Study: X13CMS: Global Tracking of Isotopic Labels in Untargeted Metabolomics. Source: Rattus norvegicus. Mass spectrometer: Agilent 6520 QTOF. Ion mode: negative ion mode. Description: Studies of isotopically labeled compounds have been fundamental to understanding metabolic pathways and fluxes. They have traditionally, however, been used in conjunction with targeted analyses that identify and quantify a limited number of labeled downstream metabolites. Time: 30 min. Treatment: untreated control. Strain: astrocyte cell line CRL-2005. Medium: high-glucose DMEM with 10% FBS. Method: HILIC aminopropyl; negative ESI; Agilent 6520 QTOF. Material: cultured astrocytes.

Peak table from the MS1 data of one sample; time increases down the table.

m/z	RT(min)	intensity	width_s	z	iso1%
1046.500	19.62	2.4e3	35	1	100
1080.385	19.63	3.8e3	54	-	-
673.595	19.63	3.1e3	50	-	-
901.590	19.63	3.1e3	60	-	-
907.494	19.63	2.8e3	41	-	-
400.936	19.65	5.6e3	63	-	-
1138.347	19.65	4.2e3	42	1	53
724.776	19.65	4.2e3	22	-	-
963.471	19.65	4.1e3	40	-	-
932.515	19.65	3.1e3	35	-	-
697.730	19.65	2.7e3	32	-	-
1188.476	19.65	2.4e3	51	-	-
342.979	19.66	9.3e3	84	-	-
844.571	19.66	5.0e3	38	-	-
666.763	19.66	3.4e3	11	-	-
718.826	19.66	3.2e3	13	-	-
703.588	19.66	2.9e3	25	-	-
756.658	19.66	2.7e3	17	-	-
1018.518	19.66	2.7e3	28	-	-
961.499	19.66	2.7e3	31	-	-
958.593	19.66	2.7e3	37	-	-
791.524	19.66	2.6e3	12	-	-
1074.529	19.66	2.5e3	45	-	-
790.575	19.68	5.1e3	35	-	-
792.438	19.68	4.3e3	9	-	-
873.571	19.68	2.8e3	28	-	-
518.851	19.68	2.8e3	55	-	-
752.759	19.68	2.6e3	14	-	-
402.938	19.70	5.3e3	82	-	-
900.538	19.70	5.2e3	23	-	-
759.614	19.70	4.3e3	70	-	-
847.540	19.70	3.4e3	62	-	-
704.571	19.70	2.8e3	39	-	-
989.533	19.70	2.7e3	47	-	-
899.631	19.70	2.5e3	29	-	-
726.714	19.71	4.1e3	10	-	-
460.896	19.71	4.0e3	81	-	-
784.673	19.71	3.5e3	11	-	-
696.743	19.71	3.4e3	54	-	-
694.741	19.71	2.6e3	32	-	-
1248.430	19.71	2.4e3	20	-	-
287.019	19.73	5.5e3	85	-	-
729.637	19.73	4.8e3	76	-	-
987.558	19.73	2.7e3	39	-	-
1017.528	19.73	2.5e3	51	-	-
933.496	19.74	3.6e3	32	-	-
667.766	19.74	2.9e3	56	-	-
812.670	19.74	2.9e3	28	-	-
872.604	19.74	2.9e3	30	-	-
842.674	19.76	4.3e3	12	-	-
727.640	19.76	3.4e3	31	-	-
725.725	19.76	3.3e3	25	-	-
871.626	19.76	2.9e3	59	-	-
637.799	19.76	2.7e3	25	-	-
813.669	19.77	3.5e3	47	-	-
754.708	19.77	3.4e3	69	-	-
757.632	19.77	3.4e3	5	-	-
1018.537	19.77	3.0e3	8	-	-
959.556	19.77	2.8e3	59	-	-
727.714	19.77	2.6e3	22	-	-
869.672	19.77	2.4e3	18	-	-
1013.606	19.77	2.4e3	55	-	-
843.625	19.79	3.1e3	24	-	-
988.539	19.79	2.5e3	67	-	-
956.639	19.81	4.2e3	64	-	-
1072.558	19.81	3.3e3	69	-	-
892.830	19.81	3.3e3	11	-	-
755.700	19.81	3.1e3	48	-	-
1070.566	19.81	2.3e3	58	-	-
842.687	19.82	4.4e3	11	-	-
954.651	19.82	4.1e3	62	-	-
184.039	19.82	2.6e3	71	-	-
638.783	19.82	2.4e3	60	-	-
841.677	19.84	2.9e3	30	-	-
777.838	19.84	2.8e3	17	-	-
477.115	19.84	2.6e3	68	-	-
263.979	19.85	2.8e3	18	-	-
695.762	19.85	2.8e3	17	-	-
783.683	19.85	2.8e3	27	-	-
814.654	19.85	2.7e3	62	1	74
872.610	19.85	2.6e3	34	-	-
568.979	19.85	2.5e3	60	-	-
719.817	19.85	2.5e3	18	-	-
811.721	19.85	2.3e3	6	-	-
1014.600	19.87	6.4e3	64	-	-
897.685	19.87	3.0e3	27	-	-
1122.698	19.87	2.4e3	35	-	-
810.742	19.88	3.1e3	54	-	-
864.794	19.88	3.1e3	44	-	-
837.745	19.88	3.1e3	32	-	-
838.730	19.90	1.2e4	55	-	-
344.978	19.90	6.3e3	62	-	-
1012.607	19.90	5.7e3	64	-	-
900.672	19.90	4.2e3	61	-	-
784.758	19.90	3.4e3	31	-	-
865.787	19.90	2.9e3	37	-	-
808.775	19.90	2.7e3	12	-	-
535.073	19.90	2.5e3	65	-	-
1174.831	19.90	2.5e3	28	-	-
960.548	19.90	2.4e3	10	-	-
868.704	19.90	2.4e3	23	-	-
264.972	19.91	7.5e3	58	-	-
724.795	19.91	7.0e3	34	-	-
896.690	19.91	7.0e3	60	-	-
806.834	19.91	3.8e3	31	-	-
511.027	19.91	3.1e3	49	-	-
952.740	19.91	2.6e3	9	-	-
668.840	19.91	2.5e3	42	-	-
783.758	19.91	2.3e3	25	-	-
747.881	19.93	4.1e3	29	-	-
693.822	19.93	3.5e3	76	-	-
314.113	19.93	3.5e3	80	-	-
1010.618	19.93	3.3e3	61	-	-
952.754	19.93	3.0e3	14	-	-
808.761	19.93	2.9e3	32	-	-
802.917	19.93	2.7e3	19	-	-
888.866	19.95	7.9e3	31	-	-
894.714	19.95	4.6e3	38	-	-
692.834	19.95	4.2e3	44	-	-
718.893	19.95	4.1e3	30	-	-
206.019	19.95	4.0e3	76	-	-
839.726	19.95	3.8e3	60	-	-
655.034	19.95	3.7e3	25	-	-
863.806	19.95	2.9e3	42	-	-
665.836	19.95	2.8e3	15	-	-
539.120	19.95	2.8e3	25	-	-
1060.891	19.95	2.7e3	21	-	-
1005.793	19.95	2.5e3	23	-	-
1124.691	19.95	2.4e3	38	-	-
380.889	19.96	1.0e4	63	-	-
548.938	19.96	1.0e4	41	-	-
946.825	19.96	6.8e3	36	1	46
1016.586	19.96	5.0e3	67	-	-
751.786	19.96	4.7e3	72	-	-
453.071	19.96	4.5e3	59	-	-
395.113	19.96	4.4e3	65	-	-
691.838	19.96	3.8e3	41	-	-
809.748	19.96	3.7e3	58	-	-
835.816	19.96	3.6e3	38	-	-
550.933	19.96	3.3e3	44	-	-
893.780	19.96	2.9e3	29	-	-
597.076	19.96	2.7e3	25	-	-
1062.758	19.96	2.5e3	30	-	-
688.918	19.96	2.5e3	22	-	-
660.860	19.98	7.7e3	45	1	33
666.840	19.98	5.7e3	6	-	-
291.129	19.98	5.3e3	42	-	-
490.979	19.98	5.3e3	36	-	-
892.841	19.98	5.2e3	23	-	-
714.990	19.98	5.1e3	28	1	38
1066.732	19.98	3.6e3	39	-	-
998.956	19.98	3.6e3	22	-	-
748.866	19.98	3.4e3	27	-	-
807.818	19.98	3.0e3	14	-	-
833.862	19.98	2.9e3	23	-	-
716.959	19.98	2.9e3	21	-	-
918.845	19.98	2.5e3	25	-	-
778.777	19.99	9.7e3	51	1	48
890.862	19.99	8.8e3	31	-	-
770.951	19.99	4.7e3	28	1	48
805.842	19.99	3.8e3	37	-	-
1056.915	19.99	3.7e3	29	1	47
1064.741	19.99	3.6e3	38	-	-
1114.874	19.99	3.0e3	29	-	-
321.935	19.99	2.9e3	61	-	-
897.688	19.99	2.8e3	19	-	-
433.021	19.99	2.6e3	25	-	-
801.928	19.99	2.4e3	22	-	-
720.816	20.01	1.2e4	44	1	48
830.907	20.01	9.4e3	26	1	46
772.949	20.01	8.9e3	27	1	36
840.723	20.01	8.3e3	58	-	-
836.741	20.01	7.9e3	57	1	38
776.839	20.01	4.8e3	24	-	-
261.981	20.01	4.4e3	47	-	-
1058.912	20.01	4.2e3	25	1	38
777.852	20.01	4.1e3	26	-	-
101.071	20.01	4.0e3	68	-	-
712.992	20.01	3.8e3	30	-	-
746.880	20.01	3.5e3	33	-	-
891.849	20.01	3.3e3	23	-	-
263.978	20.01	3.2e3	31	-	-
1000.951	20.01	3.2e3	23	-	-
382.885	20.01	2.8e3	64	-	-
860.883	20.01	2.7e3	24	-	-
1006.780	20.02	7.1e3	34	1	37
1004.787	20.02	5.1e3	37	-	-
608.892	20.02	4.6e3	44	-	-
657.031	20.02	3.7e3	31	-	-
775.866	20.02	3.4e3	29	-	-
1116.870	20.02	3.4e3	31	-	-
804.842	20.02	3.2e3	39	-	-
1010.764	20.02	2.8e3	51	-	-
1118.860	20.02	2.6e3	23	-	-
861.875	20.02	2.6e3	21	-	-
167.045	20.02	2.6e3	59	-	-
919.841	20.02	2.5e3	21	-	-
922.757	20.02	2.4e3	39	-	-
859.887	20.02	2.4e3	21	-	-
948.821	20.04	9.1e3	36	1	38
782.762	20.04	8.2e3	49	-	-
828.911	20.04	4.2e3	30	-	-
889.867	20.04	3.7e3	33	-	-
716.970	20.04	2.9e3	7	-	-
944.856	20.04	2.9e3	16	-	-
752.774	20.04	2.9e3	10	-	-
430.030	20.04	2.8e3	30	-	-
213.048	20.04	2.8e3	20	-	-
697.739	20.04	2.4e3	9	-	-
898.679	20.06	6.6e3	57	-	-
834.839	20.06	4.3e3	15	-	-
723.803	20.06	4.1e3	38	-	-
749.829	20.06	2.7e3	6	-	-
718.819	20.07	4.7e3	36	-	-
886.878	20.07	3.0e3	18	-	-
726.799	20.07	2.8e3	39	-	-
807.809	20.07	2.5e3	11	-	-
602.901	20.09	1.1e4	43	-	-
750.796	20.09	4.3e3	55	-	-
109.040	20.09	3.1e3	55	-	-
492.810	20.10	1.2e4	74	-	-
725.725	20.10	3.3e3	23	-	-
1018.551	20.10	3.0e3	22	-	-
697.732	20.10	2.8e3	8	-	-
756.669	20.12	2.7e3	20	-	-
668.686	20.13	1.0e4	73	-	-
784.755	20.13	3.3e3	15	-	-
248.043	20.13	3.3e3	81	-	-
319.939	20.13	2.8e3	62	-	-
811.721	20.13	2.7e3	8	-	-
288.065	20.13	2.7e3	30	-	-
440.843	20.15	5.4e3	65	-	-
119.036	20.15	4.7e3	95	-	-
842.687	20.15	4.5e3	5	-	-
749.798	20.15	2.8e3	13	-	-
1074.545	20.15	2.5e3	19	-	-
134.899	20.15	2.3e3	42	-	-
726.709	20.17	3.9e3	19	1	58
845.554	20.17	3.1e3	13	-	-
498.801	20.18	8.6e3	69	-	-
666.686	20.18	4.0e3	74	-	-
958.599	20.18	2.6e3	10	-	-
870.623	20.18	2.5e3	14	-	-
791.508	20.18	2.4e3	5	-	-
304.061	20.18	2.4e3	55	-	-
96.968	20.20	9.1e3	160	-	-
98.967	20.20	3.0e3	145	-	-
812.672	20.20	2.9e3	36	-	-
695.751	20.20	2.7e3	25	-	-
325.017	20.20	2.4e3	34	-	-
556.759	20.21	9.9e3	72	-	-
550.768	20.21	8.0e3	74	-	-
218.102	20.21	7.9e3	43	-	-
903.518	20.21	4.1e3	22	-	-
1018.523	20.21	3.1e3	9	-	-
694.743	20.21	2.5e3	14	-	-
179.052	20.21	2.5e3	81	-	-
637.792	20.21	2.4e3	22	-	-
1017.521	20.21	2.4e3	10	-	-
616.715	20.23	4.0e3	72	-	-
932.513	20.23	3.0e3	16	-	-
189.037	20.23	3.0e3	38	-	-
783.687	20.23	2.8e3	9	-	-
298.988	20.24	2.6e3	8	-	-
961.499	20.24	2.5e3	8	-	-
669.683	20.24	2.4e3	40	-	-
844.559	20.26	6.1e3	23	1	56
608.727	20.26	5.3e3	74	-	-
784.599	20.26	4.8e3	32	-	-
731.616	20.26	3.3e3	7	-	-
760.613	20.26	2.9e3	72	-	-
791.581	20.26	2.4e3	10	-	-
672.674	20.27	1.0e4	67	-	-
900.524	20.27	6.3e3	36	-	-
878.512	20.27	3.7e3	20	-	-
757.624	20.27	3.7e3	18	-	-
558.756	20.27	3.7e3	84	-	-
248.041	20.27	3.0e3	20	-	-
756.620	20.27	3.0e3	7	-	-
966.449	20.27	2.6e3	15	-	-
965.454	20.27	2.4e3	16	-	-
261.053	20.29	9.8e3	190	-	-
726.651	20.29	7.4e3	13	-	-
699.660	20.29	4.6e3	74	-	-
700.656	20.29	4.2e3	75	-	-
671.663	20.29	3.0e3	8	-	-
643.626	20.29	2.7e3	13	-	-
500.796	20.29	2.6e3	81	-	-
786.599	20.31	9.1e3	75	1	58
846.551	20.31	6.6e3	76	-	-
848.535	20.31	4.8e3	59	-	-
789.563	20.31	3.9e3	4	-	-
698.662	20.31	3.2e3	66	-	-
933.496	20.31	3.1e3	38	-	-
734.621	20.31	2.8e3	25	-	-
726.643	20.32	8.1e3	66	1	42
674.665	20.32	5.8e3	53	-	-
1080.379	20.32	4.6e3	39	-	-
905.507	20.32	4.3e3	80	-	-
847.519	20.32	3.6e3	18	-	-
934.490	20.32	3.4e3	71	1	87
793.489	20.32	3.1e3	8	-	-
1110.358	20.32	2.4e3	9	-	-
673.671	20.32	2.3e3	16	-	-
730.634	20.34	1.2e4	75	-	-
732.615	20.34	6.1e3	6	-	-
962.471	20.34	5.2e3	31	1	61
882.521	20.34	5.0e3	23	-	-
880.504	20.34	4.8e3	6	-	-
701.622	20.34	3.3e3	9	-	-
874.540	20.34	3.3e3	26	-	-
908.499	20.35	7.1e3	70	-	-
792.578	20.35	3.5e3	21	-	-
754.695	20.35	2.6e3	9	-	-
886.518	20.35	2.4e3	39	-	-
724.647	20.35	2.4e3	22	-	-
732.603	20.37	6.7e3	8	-	-
1138.340	20.37	5.0e3	37	1	57
1082.371	20.37	3.7e3	37	-	-
284.266	20.37	2.6e3	175	-	-
992.447	20.37	2.5e3	21	1	90
703.573	20.39	5.3e3	37	-	-
1136.349	20.39	4.6e3	34	-	-
1020.432	20.39	4.3e3	38	1	51
263.050	20.39	4.1e3	79	-	-
884.523	20.39	3.8e3	44	-	-
910.490	20.39	3.7e3	68	-	-
876.508	20.39	3.4e3	6	-	-
1076.406	20.39	2.7e3	11	-	-
1134.360	20.39	2.5e3	12	-	-
1084.370	20.39	2.5e3	14	-	-
702.572	20.40	4.4e3	41	-	-
849.470	20.40	4.1e3	38	-	-
850.476	20.40	4.0e3	9	-	-
1076.386	20.40	3.0e3	26	-	-
702.640	20.40	2.6e3	9	-	-
1430.129	20.40	2.4e3	38	-	-
673.593	20.42	5.2e3	38	-	-
821.477	20.42	4.5e3	38	-	-
1078.389	20.42	4.2e3	42	-	-
851.463	20.42	3.7e3	23	-	-
643.620	20.42	3.7e3	33	-	-
1142.333	20.42	3.0e3	15	-	-
174.087	20.43	9.8e3	43	-	-
704.566	20.43	4.8e3	29	-	-
879.448	20.43	4.1e3	45	-	-
646.606	20.43	4.1e3	15	-	-
731.627	20.43	3.1e3	14	-	-
966.413	20.43	3.0e3	6	-	-
852.434	20.43	2.8e3	8	-	-
937.408	20.43	2.5e3	38	-	-
823.467	20.43	2.4e3	10	-	-
675.586	20.45	5.0e3	31	-	-
733.543	20.45	4.8e3	38	-	-
676.583	20.45	4.0e3	22	-	-
731.551	20.45	3.8e3	17	-	-
818.489	20.45	3.1e3	31	-	-
1142.314	20.45	3.0e3	10	-	-
648.597	20.45	2.5e3	12	-	-
644.612	20.46	4.9e3	39	-	-
819.488	20.46	4.2e3	42	-	-
909.418	20.46	3.3e3	26	-	-
645.611	20.48	4.9e3	41	-	-
210.064	20.48	4.2e3	38	-	-
130.957	20.48	3.7e3	262	-	-
877.469	20.48	3.7e3	9	-	-
646.594	20.49	4.2e3	4	-	-
822.473	20.49	3.6e3	24	-	-
647.601	20.49	3.2e3	32	-	-
672.660	20.51	6.7e3	7	-	-
674.586	20.51	5.7e3	22	-	-
793.472	20.51	4.7e3	14	-	-
820.482	20.51	4.6e3	39	-	-
824.417	20.51	2.8e3	10	-	-
905.470	20.51	2.4e3	8	-	-
677.575	20.52	2.5e3	11	-	-
960.468	20.52	2.5e3	12	-	-
850.464	20.54	4.0e3	7	-	-
967.383	20.56	3.0e3	18	-	-
791.467	20.57	5.4e3	73	-	-
850.447	20.57	3.8e3	17	-	-
706.556	20.57	2.4e3	13	-	-
907.424	20.59	3.2e3	21	-	-
966.392	20.59	3.0e3	9	-	-
822.452	20.59	2.9e3	7	-	-
674.572	20.60	4.6e3	5	-	-
848.540	20.60	2.4e3	13	-	-
732.543	20.62	4.4e3	7	-	-
735.536	20.62	3.2e3	27	-	-
967.360	20.62	2.5e3	27	-	-
790.456	20.65	6.6e3	19	-	-
824.401	20.65	3.6e3	60	-	-
704.550	20.67	3.4e3	15	-	-
736.461	20.68	7.3e3	73	-	-
731.550	20.70	2.9e3	21	-	-
882.363	20.71	3.2e3	62	-	-
786.563	20.71	3.1e3	4	-	-
672.582	20.71	2.8e3	15	-	-
851.437	20.71	2.4e3	8	-	-
910.371	20.73	3.4e3	6	-	-
